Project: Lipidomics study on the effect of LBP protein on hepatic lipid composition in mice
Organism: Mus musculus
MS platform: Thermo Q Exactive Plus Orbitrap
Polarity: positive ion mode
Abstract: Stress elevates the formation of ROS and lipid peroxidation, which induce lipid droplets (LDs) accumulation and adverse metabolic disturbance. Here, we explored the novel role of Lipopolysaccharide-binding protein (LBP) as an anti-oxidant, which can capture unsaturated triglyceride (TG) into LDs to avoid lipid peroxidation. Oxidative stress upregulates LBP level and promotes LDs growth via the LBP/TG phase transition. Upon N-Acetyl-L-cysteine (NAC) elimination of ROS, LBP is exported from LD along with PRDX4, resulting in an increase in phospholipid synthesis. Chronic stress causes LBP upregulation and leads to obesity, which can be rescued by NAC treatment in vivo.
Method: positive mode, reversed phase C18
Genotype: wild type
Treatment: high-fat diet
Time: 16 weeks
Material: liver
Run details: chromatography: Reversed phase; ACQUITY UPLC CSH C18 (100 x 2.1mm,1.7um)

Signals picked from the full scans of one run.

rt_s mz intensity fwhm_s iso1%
125 526.4335 1.3e5 51 -
125 762.9827 1.3e5 10 -
125 328.2489 1.1e5 19 -
125 223.9894 1.0e5 28 -
125 504.3486 9.5e4 11 -
125 279.1967 9.4e4 296 -
125 259.1553 9.3e4 278 -
125 383.3187 8.5e4 8 -
125 223.1340 8.2e4 185 -
125 204.1240 7.4e4 18 -
126 426.3596 3.9e5 10 -
126 594.3802 3.5e5 15 -
126 602.2813 2.7e5 10 -
126 580.3634 2.6e5 12 37
126 638.2746 2.6e5 13 -
126 765.9910 2.3e5 7 58
126 659.2522 2.1e5 11 -
126 1017.6918 1.9e5 8 64
126 356.3537 1.9e5 17 -
126 716.2706 1.8e5 12 -
126 758.2259 1.7e5 151 -
126 267.2331 1.3e5 212 -
126 618.2512 1.2e5 8 -
126 388.2561 1.1e5 11 -
126 595.2606 1.1e5 11 -
126 295.2188 1.0e5 15 -
126 211.1339 1.0e5 175 -
126 554.3959 1.0e5 8 -
126 209.1182 9.8e4 48 -
126 219.2118 7.2e4 39 -
126 260.1504 7.2e4 23 -
127 1039.6758 6.5e5 11 51
127 518.4080 1.7e5 130 -
127 860.4415 1.6e5 8 -
127 329.2337 1.6e5 434 -
127 949.6297 1.5e5 7 -
127 309.2437 1.4e5 32 -
127 278.2489 1.4e5 15 -
127 228.2332 1.4e5 12 -
127 604.2610 1.2e5 10 -
